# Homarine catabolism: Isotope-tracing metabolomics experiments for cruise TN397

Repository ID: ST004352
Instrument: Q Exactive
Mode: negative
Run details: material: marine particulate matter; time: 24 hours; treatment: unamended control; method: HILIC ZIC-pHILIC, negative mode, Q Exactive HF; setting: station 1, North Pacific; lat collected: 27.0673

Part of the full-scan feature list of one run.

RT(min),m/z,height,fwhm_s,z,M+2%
3.02,227.105,4.5e4,26,-,-
3.03,187.073,7.2e4,31,-,-
3.03,191.057,5.2e4,43,-,-
3.03,119.048,4.9e4,20,-,-
3.03,172.070,4.3e4,10,-,-
3.05,238.128,6.2e4,48,-,-
3.05,199.170,5.3e4,17,-,-
3.06,102.055,2.0e5,523,-,-
3.06,93.020,6.5e4,28,-,-
3.06,147.056,5.8e4,14,-,-
3.06,311.169,5.3e4,16,-,-
3.08,61.036,8.6e4,10,-,-
3.08,61.027,7.8e4,16,-,-
3.09,80.024,8.2e4,30,-,-
3.09,151.051,8.1e4,29,-,-
3.09,94.004,7.2e4,37,-,-
3.09,85.003,7.2e4,21,-,-
3.09,154.061,6.1e4,14,-,-
3.09,164.057,5.9e4,12,-,-
3.09,112.014,4.8e4,15,-,-
3.11,473.283,4.6e4,15,-,-
3.12,214.081,7.6e4,7,-,-
3.12,99.008,6.9e4,51,-,-
3.14,110.071,6.5e4,26,-,-
3.14,213.073,6.4e4,8,-,-
3.14,126.030,6.3e4,7,-,-
3.14,61.010,5.4e4,10,-,-
3.14,218.105,5.2e4,23,-,-
3.14,61.043,5.1e4,16,-,-
3.14,139.062,5.1e4,11,-,-
3.14,122.054,4.4e4,12,-,-
3.15,125.035,3.5e5,17,-,-
3.15,93.008,3.4e5,22,-,-
3.15,89.013,2.8e5,35,-,-
3.15,173.083,2.2e5,28,-,-
3.15,189.078,2.2e5,20,-,-
3.15,139.937,8.3e4,23,-,-
3.15,117.045,8.3e4,20,-,-
3.15,123.030,5.5e4,20,-,-
3.15,141.066,4.8e4,7,-,-
3.17,155.036,7.9e4,5,-,-
3.17,137.071,5.0e4,14,-,-
3.18,115.075,2.3e5,68,-,-
3.18,170.047,5.4e4,13,-,-
3.18,337.906,4.7e4,17,-,-
3.18,151.070,4.2e4,9,-,-
3.20,199.170,5.4e4,46,-,-
3.21,100.003,5.8e4,33,-,-
3.21,158.035,4.4e4,5,-,-
3.23,117.020,8.9e4,5,-,-
3.23,74.993,6.0e4,11,-,-
3.23,211.074,6.0e4,10,-,-
3.23,228.070,4.7e4,6,-,-
3.24,96.056,3.7e5,36,-,-
3.24,108.019,2.7e5,15,-,-
3.24,138.030,9.5e4,24,-,-
3.24,187.098,5.4e4,4,-,-
3.24,215.009,5.3e4,16,-,-
3.24,241.084,5.2e4,5,-,-
3.24,178.073,5.1e4,23,-,-
3.24,126.066,4.9e4,12,-,-
3.24,61.221,4.4e4,8,-,-
3.26,179.057,6.7e4,23,-,-
3.26,255.100,4.8e4,9,-,-
3.27,135.067,2.1e5,23,-,-
3.29,112.039,6.4e4,21,-,-
3.30,61.036,1.1e5,14,-,-
3.30,137.071,6.6e4,18,-,-
3.30,222.970,6.6e4,31,-,-
3.30,157.011,6.0e4,24,-,-
3.30,227.105,5.0e4,15,-,-
3.30,249.045,4.4e4,23,-,-
3.32,230.105,5.7e4,32,-,-
3.32,239.113,5.4e4,108,-,-
3.32,113.023,4.6e4,9,-,-
3.34,249.970,2.4e5,194,-,-
3.34,289.093,6.4e4,36,-,-
3.35,86.024,3.8e5,16,-,-
3.35,160.062,1.5e5,15,-,-
3.35,117.019,9.8e4,20,-,-
3.35,139.062,6.6e4,6,-,-
3.35,61.969,5.7e4,4,-,-
3.35,116.034,4.3e4,9,-,-
3.37,66.009,5.1e5,8,-,-
3.37,110.975,2.5e5,14,-,-
3.37,84.019,1.9e5,7,-,-
3.37,68.024,7.5e4,29,-,-
3.37,193.073,6.4e4,37,-,-
3.37,249.177,5.8e4,20,-,-
3.37,126.030,5.7e4,5,-,-
3.37,311.169,4.8e4,17,-,-
3.37,216.909,4.4e4,12,-,-
3.38,227.202,5.1e4,17,-,-
3.40,134.054,7.9e4,18,-,-
3.40,228.089,7.7e4,46,-,-
3.40,96.019,6.7e4,28,-,-
3.40,66.017,5.7e4,5,-,-
3.40,159.030,4.2e4,6,-,-
3.43,158.072,1.0e5,16,-,-
3.43,218.105,5.5e4,15,-,-
3.43,189.089,4.5e4,9,-,-
3.43,147.056,4.3e4,11,-,-
3.46,84.950,2.4e5,11,-,-
3.46,172.957,4.4e4,7,-,-
3.47,82.953,5.8e5,10,-,-
3.47,122.024,1.1e5,12,-,-
3.49,105.982,6.7e4,12,-,-
3.49,99.055,4.9e4,18,-,-
3.49,151.051,4.6e4,5,-,-
3.49,197.083,4.3e4,7,-,-
3.50,108.044,5.6e4,14,-,-
3.50,237.089,5.4e4,21,-,-
3.50,117.091,5.1e4,16,-,-
3.52,90.970,6.8e4,6,-,-
3.53,134.059,9.8e4,6,-,-
3.53,169.051,6.9e4,25,-,-
3.53,176.094,5.1e4,14,-,-
3.55,148.070,6.0e4,6,-,-
3.56,155.001,7.7e4,17,-,-
3.56,104.071,6.5e4,12,-,-
3.58,171.138,7.1e4,68,-,-
3.58,249.098,6.8e4,24,-,-
3.58,132.066,5.0e4,14,-,-
3.59,61.003,1.3e5,13,-,-
3.61,87.044,3.7e5,23,-,-
3.61,311.169,6.0e4,8,-,-
3.61,112.039,5.6e4,12,-,-
3.61,159.030,5.4e4,8,-,-
3.61,129.030,4.2e4,18,-,-
3.62,103.039,2.4e5,19,-,-
3.64,87.008,2.4e5,39,-,-
3.64,109.941,6.2e4,53,-,-
3.64,136.948,5.6e4,10,-,-
3.64,194.927,4.5e4,11,-,-
3.69,91.039,5.7e4,45,-,-
3.69,165.041,5.1e4,14,-,-
3.72,111.008,6.4e4,41,-,-
3.72,112.014,4.7e4,25,-,-
3.75,135.067,5.5e5,9,-,-
3.75,157.051,5.3e5,25,-,-
3.75,90.009,5.1e5,13,-,-
3.75,175.062,4.6e5,10,-,-
3.75,108.056,4.2e5,23,-,-
3.75,162.067,3.6e5,23,-,-
3.75,160.062,3.2e5,7,-,-
3.75,177.078,3.2e5,25,-,-
3.75,144.056,3.2e5,19,-,-
3.75,149.046,3.0e5,23,-,-
3.75,121.040,2.9e5,23,-,-
3.75,133.040,2.8e5,5,-,-
3.75,84.019,2.5e5,23,-,-
3.75,202.073,2.5e5,9,-,-
3.75,161.083,2.3e5,24,-,-
3.75,162.078,2.3e5,24,-,-
3.75,179.057,2.3e5,5,-,-
3.75,161.046,2.3e5,11,-,-
3.75,146.035,2.1e5,15,-,-
3.75,190.073,1.9e5,15,-,-
3.75,198.078,1.9e5,16,-,-
3.75,187.062,1.9e5,16,-,-
3.75,140.046,1.8e5,10,-,-
3.75,117.020,1.8e5,5,-,-
3.75,126.066,1.7e5,5,-,-
3.75,225.089,1.7e5,15,-,-
3.75,119.024,1.7e5,19,-,-
3.75,158.046,1.7e5,15,-,-
3.75,184.062,1.7e5,4,-,-
3.75,139.050,1.7e5,5,-,-
3.75,201.078,1.7e5,5,-,-
3.75,204.089,1.7e5,5,-,-
3.75,164.082,1.6e5,9,-,-
3.75,216.089,1.6e5,22,-,-
3.75,84.027,1.6e5,17,-,-
3.75,200.094,1.6e5,26,-,-
3.75,166.062,1.5e5,10,-,-
3.75,127.050,1.5e5,23,-,-
3.75,154.061,1.4e5,8,-,-
3.75,178.062,1.4e5,6,-,-
3.75,98.966,1.4e5,36,-,-
3.75,138.030,1.3e5,24,-,-
3.75,191.093,1.3e5,16,-,-
3.75,110.071,1.3e5,5,-,-
3.75,188.057,1.2e5,12,-,-
3.75,178.073,1.2e5,5,-,-
3.75,115.029,1.2e5,9,-,-
3.75,213.089,1.2e5,25,-,-
3.75,164.046,1.1e5,30,-,-
3.75,94.004,1.1e5,15,-,-
3.75,185.083,1.1e5,41,-,-
3.75,108.032,1.0e5,4,-,-
3.75,239.106,1.0e5,24,-,-
3.75,146.046,1.0e5,10,-,-
3.75,191.057,1.0e5,10,-,-
3.75,176.082,1.0e5,39,-,-
3.75,61.005,9.8e4,18,-,-
3.75,215.105,9.8e4,10,-,-
3.75,99.055,9.4e4,10,-,-
3.75,151.051,9.4e4,8,-,-
3.75,119.035,9.4e4,14,-,-
3.75,155.035,9.3e4,11,-,-
